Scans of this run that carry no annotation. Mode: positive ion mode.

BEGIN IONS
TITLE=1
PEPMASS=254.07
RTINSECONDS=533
237.0222 10
236.0937 100
235.1760 35
218.1066 11
208.0826 12
179.9514 25
170.1970 9
162.0130 17
147.9817 33
87.9336 17
END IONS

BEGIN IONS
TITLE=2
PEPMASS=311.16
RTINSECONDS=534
302.0273 6
294.0975 61
293.1031 100
279.0797 7
275.1341 8
269.0271 16
267.0957 17
265.1161 13
251.1144 13
227.0617 99
END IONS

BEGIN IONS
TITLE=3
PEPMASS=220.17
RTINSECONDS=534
202.9679 4
202.1059 100
191.8270 3
188.0370 4
178.0863 4
174.0568 18
END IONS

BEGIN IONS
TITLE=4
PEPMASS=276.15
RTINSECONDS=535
259.0226 13
258.0868 100
234.0839 31
232.1796 21
230.1490 23
217.1600 18
216.0470 14
176.0269 17
162.0553 20
136.0509 20
END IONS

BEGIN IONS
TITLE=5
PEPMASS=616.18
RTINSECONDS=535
606.5399 11
599.0987 27
598.2089 100
597.3547 39
581.0048 13
580.2155 12
572.1516 10
571.2910 8
570.1793 6
554.3040 5
END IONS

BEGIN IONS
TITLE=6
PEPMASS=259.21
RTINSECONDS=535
242.1363 60
241.0659 100
231.0277 16
215.0516 16
214.0598 15
213.0668 26
200.1085 37
128.0002 92
125.0301 16
113.9167 20
END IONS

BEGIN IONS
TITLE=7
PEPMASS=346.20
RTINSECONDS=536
329.0460 33
328.1546 100
318.1002 8
310.2769 13
302.1524 21
300.2709 36
286.1943 8
284.1474 10
272.1880 9
216.1690 9
END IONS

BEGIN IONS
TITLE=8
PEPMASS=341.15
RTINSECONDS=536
324.1702 17
323.1444 86
322.2449 25
305.0515 9
297.0937 13
296.0695 100
295.1358 10
281.2608 7
279.1376 7
99.9902 27
END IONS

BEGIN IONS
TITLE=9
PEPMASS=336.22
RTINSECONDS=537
319.1888 12
318.1359 100
300.2136 16
292.1908 11
290.1821 15
289.1838 3
276.1135 5
274.1118 5
272.0895 9
262.2646 3
END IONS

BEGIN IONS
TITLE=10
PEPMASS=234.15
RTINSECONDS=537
217.1442 18
216.0417 100
206.0505 11
204.1588 8
202.1676 9
190.0297 11
189.0127 10
188.0671 13
177.9413 12
173.9618 11
END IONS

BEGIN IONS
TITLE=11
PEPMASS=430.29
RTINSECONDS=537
421.0713 10
413.1040 56
412.1390 100
402.2423 7
395.1369 15
394.1879 12
387.1490 8
386.1509 22
384.1552 9
330.2465 22
END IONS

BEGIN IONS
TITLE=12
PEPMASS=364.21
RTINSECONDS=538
347.1092 32
346.1058 100
345.1914 25
329.0795 8
328.1480 12
320.2585 13
319.1850 10
318.1468 13
306.1765 11
218.1792 9
END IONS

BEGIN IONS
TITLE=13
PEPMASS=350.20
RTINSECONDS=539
333.1360 19
332.1860 100
331.2823 8
318.0780 4
314.1697 6
306.1664 13
305.2486 4
304.1369 9
288.2283 10
220.1688 11
END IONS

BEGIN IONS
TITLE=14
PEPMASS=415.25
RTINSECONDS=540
398.1523 44
397.1172 100
379.0712 9
371.1591 24
327.1554 16
309.1350 10
265.1429 11
220.9598 17
176.9545 29
133.0116 41
END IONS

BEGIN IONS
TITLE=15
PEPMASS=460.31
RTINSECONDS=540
443.0991 22
442.1817 42
441.1825 6
424.9455 8
424.0197 4
416.1154 7
415.1888 100
406.9643 4
398.2308 5
380.1526 4
END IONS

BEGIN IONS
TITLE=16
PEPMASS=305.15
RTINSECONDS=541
288.0379 7
287.1406 100
286.1751 11
275.0721 4
269.0889 11
261.0654 5
260.1052 3
258.9943 4
END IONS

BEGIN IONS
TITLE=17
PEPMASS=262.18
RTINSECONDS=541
245.0960 11
244.1098 100
220.1160 5
218.2247 4
216.1189 38
202.0830 5
193.0800 11
188.1810 4
173.9678 11
168.0888 5
END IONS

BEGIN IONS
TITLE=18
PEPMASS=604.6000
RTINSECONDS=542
588.1218 6
587.1995 86
586.1751 100
576.1266 6
570.0903 6
569.0985 21
568.2349 15
561.1808 13
560.2017 20
542.3386 9
END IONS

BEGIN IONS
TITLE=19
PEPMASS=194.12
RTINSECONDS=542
175.9361 100
166.0469 9
148.0096 35
END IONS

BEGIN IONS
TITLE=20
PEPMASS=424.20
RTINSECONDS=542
415.0185 6
407.1519 25
406.1500 100
405.2715 14
389.1227 10
388.1761 16
380.1865 15
379.0947 5
378.1646 8
362.2445 5
END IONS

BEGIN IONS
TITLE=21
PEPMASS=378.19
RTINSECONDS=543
361.1164 29
360.2385 100
359.7105 4
359.1065 13
342.2143 6
334.1219 12
333.1826 5
332.1487 8
316.1287 5
290.2304 4
END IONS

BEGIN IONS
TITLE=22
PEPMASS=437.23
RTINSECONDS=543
427.8111 7
420.1249 31
419.1044 100
418.1573 28
402.1708 6
401.1472 17
393.1630 21
392.2040 10
391.1132 13
375.1139 13
END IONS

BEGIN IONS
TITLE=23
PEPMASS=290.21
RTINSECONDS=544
273.1059 19
272.1274 100
262.1151 5
261.1542 3
246.1720 12
244.0567 9
230.1265 7
217.0809 4
216.1371 46
190.0692 4
END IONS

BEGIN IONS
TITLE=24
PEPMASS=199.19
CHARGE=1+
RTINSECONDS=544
181.0612 100
171.1099 15
163.1280 11
158.0845 18
157.0399 8
153.0942 9
98.0357 9
85.9076 5
81.1077 5
69.0065 5
END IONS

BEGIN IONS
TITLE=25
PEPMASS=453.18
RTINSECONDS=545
436.1337 24
435.2048 100
434.2062 31
425.1590 26
418.1033 11
417.1299 12
408.2300 26
407.1395 16
390.2615 10
338.1244 36
END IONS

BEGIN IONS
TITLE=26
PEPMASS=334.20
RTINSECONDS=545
317.0781 6
316.2059 100
298.1937 4
290.1908 11
288.1908 7
272.1418 4
END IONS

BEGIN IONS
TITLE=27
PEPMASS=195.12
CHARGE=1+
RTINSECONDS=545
178.0023 6
176.9926 100
175.9851 65
167.0302 9
166.0009 7
153.0226 3
149.0163 34
148.0585 24
138.0705 9
END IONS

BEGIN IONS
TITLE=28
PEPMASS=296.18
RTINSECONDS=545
278.9763 13
278.1007 100
277.1736 8
264.2015 8
260.1225 14
252.2876 11
251.0772 9
250.1816 17
249.1922 8
236.0718 25
END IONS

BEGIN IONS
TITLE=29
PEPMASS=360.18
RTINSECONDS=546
360.1774 8
343.0966 18
342.1825 100
341.2802 5
324.1828 12
316.1738 11
314.1462 9
298.2380 9
254.1451 4
188.1664 4
END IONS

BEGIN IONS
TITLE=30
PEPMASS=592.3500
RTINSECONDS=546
575.1452 55
574.1403 100
560.3074 9
557.0764 16
556.1227 16
548.2436 28
533.2468 9
532.2891 14
376.3014 10
374.2660 10
END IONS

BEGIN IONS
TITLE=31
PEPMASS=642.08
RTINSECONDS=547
632.5975 8
625.2510 9
624.1080 100
623.1616 54
606.9866 10
606.0801 18
605.2874 9
598.2388 24
597.2030 20
579.1476 11
END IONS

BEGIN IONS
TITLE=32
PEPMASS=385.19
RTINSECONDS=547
375.9697 10
368.1006 25
367.0848 100
357.2510 8
349.0511 18
341.1955 14
339.1055 19
323.1298 8
321.1203 6
303.0549 5
END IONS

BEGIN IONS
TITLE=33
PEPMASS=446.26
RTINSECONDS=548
429.1021 100
428.1832 72
427.2428 9
414.2116 5
411.0437 9
410.1857 9
403.2092 5
402.2503 14
400.1171 8
384.1877 7
END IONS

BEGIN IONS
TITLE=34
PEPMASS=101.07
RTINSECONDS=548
83.9536 21
83.0401 100
73.9167 7
54.9463 35
END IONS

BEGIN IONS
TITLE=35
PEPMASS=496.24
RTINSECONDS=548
487.3912 5
479.1425 38
478.2157 100
464.0887 5
461.0955 10
460.2224 19
452.1150 13
450.1982 8
436.2397 6
434.2173 4
END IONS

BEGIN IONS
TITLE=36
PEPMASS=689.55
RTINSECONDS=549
680.0351 10
672.1144 41
671.1876 100
657.4435 10
654.1993 13
653.2503 21
646.2679 13
645.2273 29
627.0678 9
608.9713 6
END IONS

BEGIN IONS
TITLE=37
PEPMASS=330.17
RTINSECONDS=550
330.1671 22
313.0837 7
312.0624 100
294.1225 8
286.1513 4
284.1391 6
270.1682 19
END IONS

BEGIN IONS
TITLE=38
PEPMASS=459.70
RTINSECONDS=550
450.9532 8
443.1518 8
442.2067 85
441.1994 100
424.0332 14
423.1302 20
416.2808 15
415.0959 20
414.0617 8
413.1164 9
END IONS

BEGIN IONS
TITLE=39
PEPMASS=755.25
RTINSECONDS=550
738.2277 22
737.1250 100
736.2781 16
733.0883 7
724.2796 7
723.2753 8
719.9969 8
719.1982 22
711.2444 19
693.2401 12
END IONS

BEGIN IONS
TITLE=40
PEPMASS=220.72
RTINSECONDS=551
203.0672 100
202.0688 98
192.0309 19
179.1542 19
178.1020 30
177.1007 33
176.1881 23
175.1374 27
163.0391 17
162.0015 16
END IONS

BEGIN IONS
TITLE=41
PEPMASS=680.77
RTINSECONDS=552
671.9215 9
664.2596 11
663.1502 59
662.1189 100
645.0424 13
644.1139 24
637.1812 10
636.2256 20
619.2153 9
618.2482 7
END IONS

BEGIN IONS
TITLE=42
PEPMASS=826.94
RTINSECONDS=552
809.2985 66
808.3781 100
807.8504 75
791.0182 42
790.0510 41
783.1617 13
782.3091 28
764.2507 20
710.9160 13
651.2991 12
END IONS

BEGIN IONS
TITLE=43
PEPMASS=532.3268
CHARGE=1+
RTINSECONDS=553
515.1957 11
514.2837 25
496.2563 5
472.2767 4
431.2980 10
430.2991 35
401.3070 6
400.2776 24
371.2998 18
370.2981 100
END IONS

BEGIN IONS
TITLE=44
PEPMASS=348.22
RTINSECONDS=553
331.1374 20
330.1681 100
316.2126 38
312.1686 10
305.1750 8
304.1515 14
302.1469 24
298.1845 17
288.1378 22
270.1956 14
END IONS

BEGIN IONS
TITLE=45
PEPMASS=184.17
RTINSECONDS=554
167.0968 11
166.0700 100
155.0302 38
141.9052 18
137.8813 11
137.0159 69
123.9532 31
94.8844 18
82.8903 10
80.8959 16
END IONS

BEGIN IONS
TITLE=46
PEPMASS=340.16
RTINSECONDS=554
323.0394 24
322.1417 100
321.1984 13
304.2265 13
296.1836 9
294.1161 15
280.1053 30
266.1132 9
250.0833 30
208.0249 34
END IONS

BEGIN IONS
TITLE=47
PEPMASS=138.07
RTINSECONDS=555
120.9382 58
119.9945 97
110.0406 73
107.9548 3
96.8736 47
95.9654 100
83.1108 7
71.9488 8
68.9135 8
END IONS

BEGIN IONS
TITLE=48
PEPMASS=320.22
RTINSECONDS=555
303.0027 21
302.1034 100
291.9945 6
288.2344 4
284.1631 9
276.1462 17
274.1227 20
262.1130 5
260.0603 10
216.0928 4
END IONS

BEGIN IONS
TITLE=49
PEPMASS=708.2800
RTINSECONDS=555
698.8703 14
691.1859 17
690.1960 100
689.3467 18
672.8270 7
672.1818 9
664.1987 19
661.3934 4
646.3565 8
628.0872 5
END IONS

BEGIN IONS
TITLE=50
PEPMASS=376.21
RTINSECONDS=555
359.1646 32
358.1644 100
357.1992 16
344.1222 7
340.1591 11
332.1285 17
331.1382 8
330.2314 12
316.1451 9
314.1620 6
END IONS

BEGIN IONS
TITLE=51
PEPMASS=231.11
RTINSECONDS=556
215.9648 34
214.1343 4
213.0466 100
203.0757 6
201.1282 4
198.0206 9
187.0623 43
186.0719 4
185.1471 10
170.9606 5
END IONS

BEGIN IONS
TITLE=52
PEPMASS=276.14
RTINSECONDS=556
259.0770 16
258.0907 100
248.1020 8
234.1632 5
232.2204 14
231.1077 5
230.1668 22
216.1228 6
212.9917 13
189.1796 8
END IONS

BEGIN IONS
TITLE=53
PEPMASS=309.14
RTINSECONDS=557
292.0342 24
291.1418 100
290.1895 49
277.0953 15
273.0590 12
265.2650 13
263.1177 12
262.2052 11
248.1720 11
180.0155 46
END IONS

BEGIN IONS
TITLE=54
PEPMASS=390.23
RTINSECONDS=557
373.1300 26
372.1881 100
355.0635 6
354.0998 12
346.1948 34
344.1721 15
332.2296 100
330.3114 12
304.1534 6
232.1447 10
END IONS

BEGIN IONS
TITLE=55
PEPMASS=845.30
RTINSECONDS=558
827.7708 17
827.1131 100
826.2194 12
810.0466 14
809.0970 33
807.7158 10
801.2662 43
799.6905 7
783.2979 11
763.0453 8
END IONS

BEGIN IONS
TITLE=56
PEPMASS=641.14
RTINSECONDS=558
624.1335 10
623.2757 100
622.3006 38
609.2456 5
605.1417 14
597.1803 13
596.2444 16
579.1526 12
578.2671 8
561.1635 6
END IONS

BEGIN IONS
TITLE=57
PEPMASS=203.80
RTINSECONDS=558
187.0189 8
185.9912 100
184.9986 31
175.9542 16
175.0187 10
167.9704 10
167.0081 6
161.0834 7
127.0472 7
125.8444 16
END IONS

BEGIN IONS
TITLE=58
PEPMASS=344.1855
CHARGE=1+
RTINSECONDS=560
327.0136 9
326.1163 39
325.1102 3
308.1369 4
300.1758 6
298.1414 6
243.0541 15
147.9614 100
END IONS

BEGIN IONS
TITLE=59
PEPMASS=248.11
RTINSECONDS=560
230.9525 4
230.0175 100
229.1046 16
204.1064 4
202.1254 5
END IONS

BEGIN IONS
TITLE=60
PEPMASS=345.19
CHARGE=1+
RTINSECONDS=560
328.1216 19
327.0606 100
326.2839 13
301.2039 19
300.0973 8
299.1322 15
244.0818 8
243.1200 10
149.0464 37
148.0371 59
END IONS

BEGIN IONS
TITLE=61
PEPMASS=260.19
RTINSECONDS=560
245.1454 15
243.0377 34
242.0879 100
218.0890 28
214.0564 23
201.0643 84
188.0869 41
156.0618 58
110.9506 16
84.8990 47
END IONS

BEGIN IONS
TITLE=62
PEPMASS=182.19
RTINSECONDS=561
165.0334 4
164.0399 39
154.0364 5
149.9118 4
140.0007 9
135.9394 3
99.9637 100
82.9487 5
END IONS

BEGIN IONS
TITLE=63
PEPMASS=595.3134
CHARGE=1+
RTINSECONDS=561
578.2224 100
577.2300 51
576.5576 11
562.9852 4
560.1705 6
559.1459 13
551.1439 11
549.1540 5
533.1559 4
414.1962 4
END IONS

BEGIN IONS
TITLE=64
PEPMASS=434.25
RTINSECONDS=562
417.1443 33
416.1921 100
415.1841 11
402.2784 8
399.0756 8
398.1819 12
390.1807 16
388.0756 10
372.1325 8
306.1591 8
END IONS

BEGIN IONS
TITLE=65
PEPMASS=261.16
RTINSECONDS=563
244.0272 17
243.0899 100
233.0240 17
219.0007 49
218.0273 17
217.0059 11
215.0279 12
201.1130 14
188.1719 27
175.1097 13
END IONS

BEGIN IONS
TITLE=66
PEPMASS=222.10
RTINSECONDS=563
205.1346 9
204.1055 100
203.0502 11
179.9670 9
178.0356 9
176.9843 12
176.0552 9
147.9673 43
129.9417 12
116.0426 13
END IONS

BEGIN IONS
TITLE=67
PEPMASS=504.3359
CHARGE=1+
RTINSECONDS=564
487.1581 23
486.1576 43
469.0190 7
468.1953 12
460.2010 11
459.1130 100
415.1961 4
END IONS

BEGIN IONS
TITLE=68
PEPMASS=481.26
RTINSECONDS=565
471.6956 9
464.1881 35
463.1141 100
462.2886 43
444.9697 17
444.2722 7
438.1194 11
437.1920 14
436.2790 15
435.1802 10
END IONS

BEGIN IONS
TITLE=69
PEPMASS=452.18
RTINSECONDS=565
435.1215 33
434.1090 100
433.1505 36
416.1509 22
408.1705 39
407.1357 10
406.1183 13
391.1693 11
390.1628 44
218.0809 10
END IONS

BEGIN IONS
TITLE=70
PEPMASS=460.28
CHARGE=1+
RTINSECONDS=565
443.1561 32
442.2448 100
441.1899 17
424.1723 15
416.1443 21
415.1865 23
371.1955 22
221.0102 13
177.0044 24
133.0200 16
END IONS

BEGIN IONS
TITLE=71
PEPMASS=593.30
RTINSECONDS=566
576.1654 46
575.2265 100
557.2216 8
549.1644 12
531.2921 11
472.1043 10
398.1162 27
276.1049 19
218.2475 13
217.0032 19
END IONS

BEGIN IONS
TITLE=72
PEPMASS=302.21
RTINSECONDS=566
285.0409 29
284.0905 100
274.1508 12
258.1364 18
256.1543 23
246.0419 6
244.0127 51
242.1564 12
200.0588 11
199.0302 11
END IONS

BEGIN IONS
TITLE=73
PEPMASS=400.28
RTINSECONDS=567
383.1016 26
382.1763 100
365.0990 7
364.1928 13
356.2050 14
355.0363 9
354.0620 10
260.1440 25
229.0761 27
171.9608 15
END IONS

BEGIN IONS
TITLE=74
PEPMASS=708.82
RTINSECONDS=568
699.6295 9
691.2574 82
690.2620 100
673.1093 28
672.1848 24
665.0456 17
664.1604 18
662.3366 12
647.2249 9
646.2540 10
END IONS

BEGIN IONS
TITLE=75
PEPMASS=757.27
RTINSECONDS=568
748.2886 7
740.1246 15
739.1367 100
738.2308 12
722.3072 6
721.4604 8
720.9125 10
713.3044 37
695.2743 9
677.2277 10
END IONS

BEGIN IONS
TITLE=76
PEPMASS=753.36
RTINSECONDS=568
736.1172 42
735.1826 100
734.3931 6
732.0429 8
726.6951 5
717.0144 16
709.2720 17
692.1863 7
691.0975 6
673.2078 6
END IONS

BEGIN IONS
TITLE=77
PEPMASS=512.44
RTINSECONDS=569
495.0971 52
494.1491 100
481.5553 5
477.1265 14
476.2843 10
469.1989 9
468.2673 22
467.2142 9
466.0859 5
450.1206 8
END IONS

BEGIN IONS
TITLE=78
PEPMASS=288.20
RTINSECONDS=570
288.2022 85
270.9889 7
270.1428 100
243.0874 6
242.1732 46
214.0930 8
200.1347 23
198.1813 6
172.0683 7
134.0651 5
END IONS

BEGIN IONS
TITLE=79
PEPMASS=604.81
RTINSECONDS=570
596.2429 7
595.3832 8
587.0446 77
586.1486 100
573.3298 7
568.9746 16
568.2670 15
561.2312 13
560.1337 14
543.3005 8
END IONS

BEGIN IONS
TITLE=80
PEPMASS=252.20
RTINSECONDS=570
235.1105 15
234.0822 100
224.2725 7
210.2205 5
208.1295 5
206.0919 11
205.0675 7
192.2446 10
189.0760 6
149.1546 5
END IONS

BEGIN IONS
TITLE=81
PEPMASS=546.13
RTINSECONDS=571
529.0952 14
528.0791 100
527.2087 12
510.1785 7
502.1619 6
500.1870 5
END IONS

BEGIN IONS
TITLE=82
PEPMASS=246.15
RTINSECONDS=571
231.0918 28
230.0123 89
229.0685 24
227.9850 100
216.0582 34
215.1268 22
213.1220 46
202.1153 21
200.0795 24
187.9957 41
END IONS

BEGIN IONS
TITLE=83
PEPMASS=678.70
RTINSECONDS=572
669.2490 7
661.1663 61
660.1745 100
643.6697 5
643.0648 13
642.2840 9
635.1618 15
634.2291 23
617.0849 8
488.2354 8
END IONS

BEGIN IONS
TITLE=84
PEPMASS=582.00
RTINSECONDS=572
564.1590 100
563.1605 70
546.9442 11
546.1444 16
545.2106 13
538.1439 11
537.2318 15
522.0588 6
520.1147 9
502.1573 10
END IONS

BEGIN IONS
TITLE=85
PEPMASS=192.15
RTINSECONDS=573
177.1233 56
175.1094 24
174.0098 46
164.1372 13
150.0323 100
148.0769 12
136.0643 16
133.0795 25
123.9559 28
111.9885 15
END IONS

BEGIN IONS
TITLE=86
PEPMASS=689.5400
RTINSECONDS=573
679.9284 8
672.1526 45
671.2213 100
654.1720 8
653.2090 24
646.2291 6
645.2126 26
635.8395 8
627.2150 7
607.1369 7
END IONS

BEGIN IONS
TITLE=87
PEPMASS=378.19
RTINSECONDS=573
361.1940 22
360.1804 100
359.2917 9
342.1564 5
334.1928 6
333.1810 5
332.2052 6
288.1447 3
END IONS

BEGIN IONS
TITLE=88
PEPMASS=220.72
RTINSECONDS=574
204.0405 21
202.9841 100
202.0461 94
193.0670 33
192.0978 17
179.1134 16
178.0770 13
177.0812 17
175.9999 15
175.1050 16
END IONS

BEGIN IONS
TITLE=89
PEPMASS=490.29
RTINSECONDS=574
473.1903 100
472.1555 58
471.3521 10
455.0551 12
454.1049 8
447.1494 4
446.2915 8
445.1771 4
444.0861 5
428.2444 5
END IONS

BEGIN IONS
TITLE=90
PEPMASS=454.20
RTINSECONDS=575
437.1038 18
436.2048 64
435.2087 20
418.2615 22
411.2122 14
410.1253 55
393.1511 25
392.2148 100
334.2054 20
220.0892 23
END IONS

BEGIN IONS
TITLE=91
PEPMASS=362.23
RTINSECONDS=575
362.2285 20
345.0845 34
344.1143 100
326.3311 17
318.1827 18
316.1539 20
303.0321 13
302.1991 10
298.1008 14
286.2120 14
END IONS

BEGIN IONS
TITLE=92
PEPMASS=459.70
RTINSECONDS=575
443.1948 9
442.1969 87
441.1904 100
424.0121 14
423.1382 13
416.2845 14
415.1449 14
414.1793 12
413.1863 7
398.1255 6
END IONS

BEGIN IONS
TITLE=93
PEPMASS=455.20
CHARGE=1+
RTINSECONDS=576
437.0966 40
436.2362 29
418.2411 22
412.1954 22
411.2210 19
410.1684 45
394.1613 57
393.1645 39
392.1761 100
220.1226 32
END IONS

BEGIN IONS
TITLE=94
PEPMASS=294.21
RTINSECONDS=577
277.1207 13
276.1543 54
259.1017 100
258.1910 72
252.1231 16
249.2098 14
248.1230 12
241.1119 27
231.1026 19
213.2658 18
END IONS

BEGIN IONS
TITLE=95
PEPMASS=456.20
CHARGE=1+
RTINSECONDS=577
439.1214 14
438.1921 74
437.1537 31
412.1894 45
411.2868 22
395.0747 24
394.1052 100
393.1364 39
334.2231 16
220.1320 22
END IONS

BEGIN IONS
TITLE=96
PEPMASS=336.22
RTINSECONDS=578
319.3019 5
318.1565 100
300.1331 11
292.2018 5
290.2774 12
272.1808 17
END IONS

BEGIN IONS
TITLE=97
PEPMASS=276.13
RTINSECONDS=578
259.1078 14
258.1158 100
257.0907 6
248.1048 7
246.1500 8
234.0542 8
232.0242 15
230.1082 15
204.1345 6
202.2186 7
END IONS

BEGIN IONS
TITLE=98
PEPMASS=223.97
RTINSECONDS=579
207.0425 12
206.0340 100
204.9924 84
195.0725 11
178.0386 15
177.0064 14
165.0031 14
153.0832 13
130.0189 11
128.0698 13
END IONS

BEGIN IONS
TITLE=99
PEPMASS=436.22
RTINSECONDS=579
419.0508 27
418.1817 100
417.2470 28
400.1435 14
392.1073 18
390.1576 11
375.2459 9
363.0341 52
169.9860 24
125.9671 14
END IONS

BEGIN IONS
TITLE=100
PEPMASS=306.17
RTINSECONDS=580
289.1064 17
288.1086 100
287.2585 14
262.1937 11
260.1246 13
242.1679 25
218.0140 9
214.1353 10
206.1151 13
205.0912 21
END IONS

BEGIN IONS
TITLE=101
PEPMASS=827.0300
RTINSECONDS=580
809.2557 79
808.2874 100
791.1163 29
790.1523 12
783.0394 20
782.3483 18
777.2584 10
765.3881 11
764.5771 23
747.1950 10
END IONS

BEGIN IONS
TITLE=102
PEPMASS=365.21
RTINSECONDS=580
348.1932 67
347.1143 100
346.3074 34
321.2271 87
320.1759 16
319.1648 25
281.1970 91
231.1485 57
187.0412 25
147.0036 20
END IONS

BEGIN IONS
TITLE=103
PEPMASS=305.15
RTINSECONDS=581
288.2375 11
287.0823 64
286.2263 18
275.1515 16
268.9397 6
261.1517 8
260.1786 8
259.1391 15
245.2348 7
205.1310 100
END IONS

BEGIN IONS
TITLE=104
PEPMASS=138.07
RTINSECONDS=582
121.1153 22
119.8947 100
110.8961 10
110.0507 25
96.9843 17
95.9782 38
END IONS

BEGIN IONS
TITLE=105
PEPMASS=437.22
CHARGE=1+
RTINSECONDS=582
420.1157 36
419.1328 100
418.2191 40
393.0913 16
392.2546 10
376.1876 23
364.1233 25
363.1422 44
169.9738 24
125.9753 13
END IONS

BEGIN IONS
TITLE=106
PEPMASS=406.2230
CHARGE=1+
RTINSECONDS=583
389.1260 12
388.1989 57
370.1666 6
362.1824 100
360.1572 7
344.2031 4
END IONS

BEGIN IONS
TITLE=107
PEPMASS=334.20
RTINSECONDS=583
334.1969 30
317.0534 13
316.1239 100
302.0298 7
298.1667 9
290.2682 8
288.1305 12
272.1792 5
270.2100 6
135.9937 6
END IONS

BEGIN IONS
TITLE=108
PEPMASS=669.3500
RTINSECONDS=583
652.1581 28
651.2000 100
650.4058 11
634.0137 6
633.0600 19
625.1987 21
623.2889 9
616.1724 7
609.2186 6
607.3807 7
END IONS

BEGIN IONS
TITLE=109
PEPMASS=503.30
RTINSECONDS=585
493.8815 14
486.1323 36
485.1447 100
468.0681 9
467.1044 13
459.1839 27
458.1373 9
457.1872 10
441.3392 10
415.1939 8
END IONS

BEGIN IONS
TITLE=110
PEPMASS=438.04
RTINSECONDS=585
421.0783 18
420.1013 100
419.1160 66
401.2325 11
394.1152 12
393.1906 17
392.0771 13
376.2120 14
311.0100 74
310.1243 11
END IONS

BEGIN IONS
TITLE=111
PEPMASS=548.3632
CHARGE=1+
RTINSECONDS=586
539.1243 4
531.0761 22
530.1404 41
512.9857 4
512.2150 5
504.0973 9
503.1922 100
486.1194 4
459.2481 5
177.0826 4
END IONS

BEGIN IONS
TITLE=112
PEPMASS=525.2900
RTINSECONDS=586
525.2883 100
515.5229 3
508.1884 13
507.1206 39
506.4587 4
490.0386 4
489.0992 6
481.2790 10
480.1839 3
463.1587 3
END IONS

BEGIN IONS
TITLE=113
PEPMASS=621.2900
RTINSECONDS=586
604.2775 31
603.2338 100
602.3779 7
585.1293 9
577.0870 10
560.2629 8
559.2217 10
426.2319 20
304.1505 8
259.1219 7
END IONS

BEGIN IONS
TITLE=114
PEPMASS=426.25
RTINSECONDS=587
409.1413 26
408.1532 100
391.1717 6
390.1963 14
383.2275 3
382.2482 14
381.2285 3
380.1933 4
364.1686 11
346.2255 3
END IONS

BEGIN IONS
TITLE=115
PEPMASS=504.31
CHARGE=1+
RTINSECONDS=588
494.9304 7
487.0817 46
486.1808 100
469.0000 17
468.1098 16
460.2168 24
459.1696 8
442.0794 8
416.2037 10
176.9419 7
END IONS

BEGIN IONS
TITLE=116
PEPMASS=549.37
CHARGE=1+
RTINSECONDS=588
532.1689 28
531.1437 62
514.1355 8
513.0729 8
506.0990 10
505.1226 16
504.1467 67
503.1797 100
487.3121 6
177.0106 5
END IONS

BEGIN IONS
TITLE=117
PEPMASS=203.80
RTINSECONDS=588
189.0782 13
185.9485 100
185.0788 42
176.1737 35
175.1498 22
167.9220 18
162.0719 16
160.8669 15
158.0524 18
126.0213 17
END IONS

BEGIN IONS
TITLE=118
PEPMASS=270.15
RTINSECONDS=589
252.1147 95
242.0627 15
234.0737 48
226.1464 21
224.1077 54
210.1645 41
202.0021 12
198.1227 11
184.0858 12
169.9985 100
END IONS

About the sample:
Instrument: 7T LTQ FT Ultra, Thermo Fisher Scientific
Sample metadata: method: reverse phase LC, positive ESI, FT-ICR; run type: pooled QC
Title: MetaboLights MTBLS281 - GNPS Sponge exhalent seawater contains a unique chemical profile of dissolved organic matter
Accession: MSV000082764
